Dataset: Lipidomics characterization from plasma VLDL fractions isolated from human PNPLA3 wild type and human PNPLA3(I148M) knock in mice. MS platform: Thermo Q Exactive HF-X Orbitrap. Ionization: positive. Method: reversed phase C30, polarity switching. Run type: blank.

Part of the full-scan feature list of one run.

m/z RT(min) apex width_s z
217.1195 11.41 8.2e4 14 -
760.6672 11.42 1.2e5 69 -
228.1456 11.42 1.1e5 250 -
262.2376 11.42 9.4e4 39 -
219.0858 11.42 9.0e4 34 -
210.0985 11.42 8.0e4 38 -
540.4110 11.42 6.9e4 11 -
255.0750 11.44 1.1e5 116 -
229.1911 11.44 9.1e4 19 -
305.1571 11.44 8.4e4 27 -
248.1503 11.44 6.7e4 11 -
222.1713 11.45 8.1e4 6 -
372.2801 11.45 7.7e4 7 -
291.1562 11.45 6.9e4 7 -
265.0907 11.47 9.8e4 80 -
313.9961 11.47 9.1e4 7 -
424.8969 11.47 8.9e4 40 -
207.1493 11.47 7.2e4 42 -
265.1413 11.47 6.8e4 11 -
760.5789 11.48 1.2e5 52 -
249.1463 11.48 1.1e5 50 -
335.2191 11.48 1.1e5 104 -
278.1602 11.48 8.4e4 41 -
239.0802 11.48 8.4e4 9 -
360.3237 11.48 7.8e4 8 -
390.2978 11.48 6.7e4 7 -
321.2641 11.50 9.7e4 49 -
225.1603 11.50 8.6e4 8 -
353.1931 11.51 1.2e5 36 -
351.2142 11.51 7.3e4 8 -
265.1272 11.51 7.0e4 6 -
338.2174 11.53 1.1e5 289 -
328.2845 11.53 9.3e4 10 -
281.1599 11.53 8.6e4 19 -
353.2296 11.54 9.5e4 65 -
230.1751 11.54 8.4e4 19 -
354.2850 11.54 8.1e4 9 -
286.2375 11.54 6.7e4 22 -
276.1569 11.54 6.7e4 8 -
550.5393 11.56 8.5e4 12 -
215.1390 11.56 7.0e4 19 -
240.1080 11.56 6.8e4 8 -
517.2566 11.57 1.2e5 302 -
466.3752 11.57 7.4e4 4 -
341.1567 11.57 6.6e4 7 -
540.5355 11.59 1.7e5 29 1
235.1914 11.59 1.1e5 163 -
235.1183 11.59 7.8e4 11 -
293.2087 11.60 1.1e5 29 -
413.3238 11.60 8.7e4 5 -
267.1438 11.60 8.2e4 15 -
261.2424 11.60 7.3e4 14 -
271.1878 11.62 9.7e4 60 -
227.2118 11.62 8.1e4 16 -
282.1174 11.62 6.9e4 17 -
311.2192 11.62 6.6e4 6 -
333.2395 11.63 1.1e5 27 -
834.6148 11.63 8.8e4 33 -
241.1546 11.63 8.3e4 20 -
730.6533 11.63 7.2e4 12 -
258.1561 11.65 1.3e5 272 -
295.2127 11.65 9.5e4 126 -
546.2854 11.65 8.0e4 21 -
246.1204 11.65 7.8e4 7 -
360.3237 11.65 7.8e4 4 -
327.3005 11.65 7.1e4 10 -
328.2844 11.66 9.5e4 23 -
429.3187 11.68 1.1e5 193 -
212.1758 11.68 9.0e4 33 -
282.1919 11.68 9.0e4 14 -
306.0312 11.68 8.6e4 25 -
229.1913 11.68 7.7e4 5 -
535.5023 11.68 7.0e4 11 -
256.1541 11.69 9.5e4 15 -
684.2039 11.69 7.5e4 8 -
218.2114 11.70 7.5e4 5 -
362.9262 11.72 7.7e4 7 -
210.0985 11.72 6.7e4 14 -
223.0699 11.73 1.0e5 25 -
335.2553 11.73 8.6e4 20 -
216.1457 11.75 1.2e5 258 -
266.1475 11.75 1.2e5 326 -
293.1969 11.75 8.3e4 10 -
222.1713 11.75 7.8e4 6 -
281.2335 11.76 7.9e4 7 -
349.2347 11.76 7.5e4 19 -
365.1924 11.76 7.3e4 18 -
549.4816 11.76 7.0e4 11 -
295.1510 11.78 8.0e4 7 -
219.1239 11.78 7.5e4 9 -
204.1342 11.78 7.4e4 6 -
324.2020 11.79 8.6e4 10 -
235.1185 11.79 7.8e4 11 -
546.2848 11.79 7.7e4 5 -
296.1710 11.79 7.0e4 9 -
343.0449 11.81 9.5e4 17 -
267.1440 11.81 7.9e4 6 -
508.5821 11.82 1.1e5 11 -
201.1234 11.82 9.8e4 19 -
245.1607 11.82 7.3e4 10 -
226.0121 11.84 1.2e5 14 -
307.2489 11.84 9.9e4 199 -
345.0471 11.84 7.7e4 6 -
343.2242 11.85 1.0e5 42 -
242.1610 11.85 8.8e4 46 -
306.0312 11.85 7.8e4 9 -
327.3004 11.85 7.3e4 10 -
296.2071 11.85 6.4e4 11 -
302.2336 11.87 1.0e5 283 -
233.1396 11.87 7.4e4 6 -
214.0501 11.87 6.4e4 6 -
319.2243 11.88 8.4e4 11 -
337.1604 11.88 8.2e4 22 -
311.1445 11.88 7.6e4 11 -
272.1854 11.88 7.1e4 11 -
211.0926 11.90 1.1e5 315 -
307.1880 11.90 8.9e4 27 -
305.1571 11.90 8.4e4 8 -
219.0858 11.90 7.7e4 11 -
791.5934 11.90 7.5e4 11 -
312.1654 11.90 6.6e4 18 -
440.3851 11.90 6.4e4 10 -
550.5391 11.91 8.7e4 5 -
340.3322 11.91 8.6e4 27 -
218.2115 11.91 7.0e4 7 -
420.3682 11.91 6.7e4 5 -
249.1339 11.93 6.6e4 6 -
409.3719 11.94 1.1e5 30 -
240.1898 11.94 1.1e5 25 -
204.1239 11.94 9.6e4 198 -
320.0360 11.94 7.9e4 10 -
261.2424 11.94 7.5e4 11 -
291.1564 11.94 7.1e4 9 -
227.1005 11.96 1.1e5 295 -
318.3003 11.96 8.9e4 9 -
339.0515 11.96 7.8e4 20 -
378.3209 11.97 9.1e4 5 -
281.2335 11.97 7.7e4 11 -
221.1011 11.97 7.5e4 7 -
226.1378 11.97 7.2e4 12 -
295.2491 11.98 9.4e4 30 -
331.2089 11.98 8.2e4 34 -
295.2242 12.00 1.2e5 149 -
285.1920 12.00 7.8e4 10 -
239.0802 12.01 8.9e4 9 -
203.1336 12.01 7.9e4 8 -
254.1691 12.03 1.1e5 24 -
287.1827 12.03 1.1e5 37 -
211.1440 12.03 1.1e5 38 -
356.2852 12.03 1.0e5 140 -
353.2294 12.03 9.7e4 10 -
855.7410 12.03 9.3e4 5 -
275.1461 12.03 8.0e4 8 -
245.1170 12.03 7.4e4 11 -
476.3067 12.04 1.3e5 204 -
335.2191 12.04 1.0e5 18 -
512.3012 12.06 1.3e5 119 -
309.1672 12.06 1.2e5 95 -
727.6720 12.06 1.2e5 12 -
364.3054 12.06 1.2e5 153 -
266.2227 12.06 1.2e5 36 -
384.3258 12.06 1.1e5 19 -
321.2396 12.06 1.0e5 11 -
343.2243 12.06 9.4e4 7 -
798.7202 12.07 2.1e5 23 1
815.7143 12.07 2.0e5 28 1
210.0985 12.07 1.3e5 10 -
240.1706 12.07 1.1e5 139 -
331.0313 12.07 1.0e5 9 -
250.1296 12.07 1.0e5 60 -
540.5353 12.07 9.9e4 4 -
211.1690 12.07 8.1e4 7 -
294.2277 12.09 1.1e5 18 -
268.1021 12.09 1.1e5 240 -
674.6196 12.09 1.0e5 12 -
225.1960 12.09 9.7e4 54 -
786.7105 12.09 9.0e4 4 -
386.3414 12.09 8.9e4 6 -
215.1388 12.09 8.8e4 17 -
218.2115 12.09 7.8e4 11 -
393.3367 12.10 1.8e5 24 -
224.8755 12.10 1.4e5 27 -
253.1772 12.10 8.6e4 13 -
225.1606 12.10 8.0e4 6 -
256.1541 12.10 8.0e4 12 -
814.7146 12.12 1.8e5 28 -
685.6802 12.12 1.1e5 11 -
235.1915 12.12 1.1e5 12 -
327.2016 12.12 9.6e4 14 -
273.1557 12.12 7.9e4 14 -
663.6403 12.13 1.5e5 29 -
629.5034 12.13 1.3e5 75 -
668.6662 12.13 1.2e5 19 -
266.1385 12.13 1.1e5 326 -
533.5407 12.13 1.0e5 34 -
248.1505 12.13 8.6e4 9 -
226.1378 12.13 8.3e4 8 -
302.2337 12.13 8.0e4 3 -
220.9346 12.15 1.3e5 309 -
409.3715 12.15 7.4e4 7 -
381.3404 12.16 1.1e5 92 -
709.6913 12.17 2.0e5 22 -
249.1462 12.17 1.1e5 9 -
339.0514 12.17 1.1e5 9 -
690.6475 12.17 9.9e4 9 -
212.1758 12.17 9.4e4 7 -
307.1878 12.17 8.0e4 10 -
407.3355 12.17 7.6e4 10 -
666.6064 12.17 7.5e4 10 -
235.1188 12.17 6.9e4 9 -
759.6786 12.19 2.0e5 21 -
787.7103 12.19 1.7e5 24 -
754.7230 12.19 1.6e5 25 -
750.7223 12.19 1.5e5 19 -
647.6460 12.19 1.4e5 15 -
227.1390 12.19 7.4e4 7 -
266.1728 12.21 1.3e5 9 -
723.7090 12.21 1.2e5 17 -
839.7928 12.21 1.1e5 12 -
207.1493 12.21 1.1e5 31 -
308.2792 12.21 9.2e4 7 -
681.5800 12.24 8.6e4 16 -
262.2376 12.24 7.9e4 14 -
724.7043 12.25 1.1e5 12 -
487.3606 12.25 1.1e5 12 -
321.2037 12.25 9.4e4 53 -
424.8968 12.25 8.8e4 28 -
296.2073 12.25 8.5e4 9 -
318.3001 12.25 8.1e4 10 -
250.1660 12.25 8.0e4 12 -
349.2345 12.27 8.1e4 12 -
550.5390 12.27 8.0e4 8 -
218.1081 12.27 7.8e4 6 -
999.2897 12.28 1.2e5 4 1
378.3208 12.28 1.1e5 18 -
710.6958 12.28 9.9e4 9 -
272.1856 12.28 6.8e4 4 -
293.1721 12.29 1.0e5 21 -
201.1234 12.29 8.4e4 10 -
319.2242 12.29 7.9e4 8 -
999.8703 12.31 1.3e5 5 -
215.1754 12.31 1.1e5 12 -
749.7246 12.31 1.0e5 13 -
475.4624 12.31 9.2e4 7 -
331.2088 12.31 8.9e4 5 -
214.1186 12.31 8.5e4 14 -
263.1496 12.31 8.2e4 12 -
281.1602 12.31 8.1e4 7 -
370.3316 12.32 8.0e4 11 -
556.5304 12.34 1.4e5 38 -
353.1932 12.34 1.2e5 39 -
211.1440 12.34 1.1e5 7 -
265.0907 12.34 1.0e5 40 -
353.2296 12.34 1.0e5 15 -
254.1691 12.34 9.8e4 18 -
834.6159 12.34 9.2e4 6 -
204.1239 12.34 8.8e4 20 -
373.1833 12.34 8.0e4 9 -
546.2854 12.36 9.8e4 24 -
294.2277 12.36 9.5e4 11 -
337.1377 12.36 8.7e4 7 -
267.1929 12.37 1.3e5 219 -
241.1546 12.37 1.1e5 20 -
432.2383 12.40 9.2e4 9 -
250.1297 12.40 8.9e4 4 -
216.1456 12.41 1.4e5 138 -
214.0500 12.41 9.8e4 12 -
689.5246 12.41 8.9e4 12 -
230.1394 12.41 7.2e4 4 -
224.8720 12.43 8.7e4 5 -
239.0802 12.43 8.1e4 18 -
225.1961 12.43 6.6e4 10 -
496.3849 12.44 1.2e5 53 -
265.1773 12.44 1.1e5 25 -
208.1697 12.44 8.3e4 11 -
335.2553 12.46 1.1e5 35 -
341.2297 12.46 8.7e4 10 -
271.1878 12.47 1.1e5 18 -
341.1570 12.47 9.3e4 18 -
219.0858 12.47 8.7e4 10 -
673.5301 12.47 8.2e4 4 -
293.2086 12.49 1.2e5 46 -
343.0449 12.49 1.0e5 38 -
264.1811 12.49 9.0e4 7 -
219.1240 12.50 7.5e4 4 -
331.0316 12.52 8.9e4 11 -
281.1599 12.52 8.6e4 14 -
212.1758 12.52 8.6e4 13 -
506.5130 12.52 8.2e4 10 -
289.1619 12.53 1.4e5 242 -
378.3212 12.53 9.3e4 27 -
747.5661 12.55 1.0e5 32 -
211.1441 12.55 1.0e5 22 -
211.1693 12.55 8.4e4 6 -
321.2643 12.56 1.0e5 26 -
321.2037 12.56 8.8e4 11 -
263.1866 12.56 8.4e4 16 -
328.2845 12.58 9.3e4 12 -
242.1610 12.58 9.3e4 17 -
372.2801 12.58 9.3e4 21 -
393.3354 12.58 9.1e4 5 -
224.8743 12.58 8.9e4 11 -
834.6151 12.58 8.4e4 7 -
278.2690 12.58 8.3e4 7 -
266.1475 12.59 9.1e4 16 -
333.1525 12.59 9.0e4 10 -
222.1712 12.59 7.8e4 7 -
221.1012 12.61 9.7e4 10 -
318.3002 12.61 9.1e4 11 -
245.1608 12.61 8.6e4 21 -
373.1833 12.61 8.4e4 15 -
432.2382 12.63 1.1e5 25 -
338.2174 12.63 1.1e5 13 -
339.0514 12.63 7.9e4 6 -
758.5686 12.63 7.5e4 6 -
760.6681 12.65 1.0e5 23 -
340.3322 12.65 9.9e4 25 -
211.1691 12.65 7.0e4 5 -
238.1661 12.66 9.5e4 35 -
535.5024 12.66 8.7e4 15 -
311.2190 12.66 8.0e4 11 -
457.3498 12.66 7.6e4 10 -
776.5733 12.68 1.0e5 19 -
327.2017 12.68 9.8e4 20 -
207.1493 12.68 9.3e4 11 -
281.2335 12.68 8.2e4 13 -
520.3331 12.68 7.5e4 6 -
424.8968 12.69 1.1e5 18 -
679.6348 12.69 9.5e4 38 -
730.6586 12.69 9.4e4 5 -
706.5941 12.69 9.4e4 9 -
331.2092 12.69 9.0e4 10 -
567.4920 12.71 1.2e5 176 -
229.1046 12.71 1.1e5 319 -
393.3342 12.71 9.4e4 7 -
235.1914 12.71 8.9e4 36 -
551.2410 12.71 8.7e4 13 -
760.5790 12.72 1.2e5 77 -
255.0750 12.72 1.2e5 36 -
256.0868 12.72 1.2e5 61 -
201.1234 12.72 9.0e4 13 -
205.0748 12.72 8.8e4 15 -
243.0194 12.72 8.1e4 9 -
466.3747 12.72 7.4e4 6 -
293.1722 12.74 1.0e5 29 -
349.2346 12.74 8.0e4 9 -
321.2398 12.75 1.0e5 29 -
368.3158 12.75 9.1e4 6 -
563.5337 12.75 8.4e4 16 -
240.1899 12.77 1.1e5 88 -
652.5709 12.77 8.9e4 19 -
341.2299 12.77 8.7e4 8 -
292.0143 12.77 8.2e4 7 -
257.1145 12.77 8.1e4 9 -
506.5126 12.77 7.8e4 5 -
251.1253 12.78 1.2e5 518 -
278.1603 12.78 8.5e4 11 -
674.6201 12.78 8.4e4 17 -
224.1587 12.78 8.2e4 6 -
240.1810 12.78 7.6e4 8 -
208.1446 12.78 6.4e4 5 -
225.1603 12.80 7.9e4 9 -
353.2296 12.81 1.0e5 12 -
241.0956 12.81 9.0e4 11 -
313.9962 12.81 8.5e4 12 -
318.3002 12.81 8.1e4 11 -
207.0853 12.83 1.6e5 138 -
204.1344 12.83 9.1e4 5 -
217.1197 12.83 8.9e4 6 -
291.1564 12.83 7.9e4 7 -
250.1296 12.83 7.8e4 8 -
221.1012 12.83 7.8e4 6 -
210.0985 12.83 7.2e4 19 -
214.0499 12.84 8.3e4 8 -
211.0927 12.86 1.6e5 26 -
319.2240 12.86 8.7e4 9 -
710.6165 12.86 7.6e4 6 -
651.5673 12.87 2.1e5 31 -
546.2855 12.87 1.2e5 38 -
241.1547 12.87 8.6e4 6 -
321.2036 12.87 8.4e4 4 -
282.1173 12.87 8.0e4 6 -
302.2337 12.89 1.3e5 29 -
263.1865 12.89 9.8e4 11 -
309.1672 12.89 9.6e4 26 -
331.2090 12.89 9.5e4 14 -
286.2376 12.90 7.8e4 10 -
245.1608 12.90 7.4e4 6 -
476.3067 12.91 1.3e5 47 -
722.5280 12.93 2.1e5 21 -
252.1810 12.93 1.7e5 554 -
793.5446 12.93 1.6e5 18 -
778.5547 12.93 1.4e5 16 -
702.4133 12.93 1.2e5 11 -
370.3314 12.93 9.7e4 11 -
235.1186 12.93 9.1e4 21 -
271.1765 12.94 1.2e5 56 -
820.5581 12.94 1.1e5 11 -
337.1979 12.94 9.8e4 11 -
327.2017 12.94 9.7e4 19 -
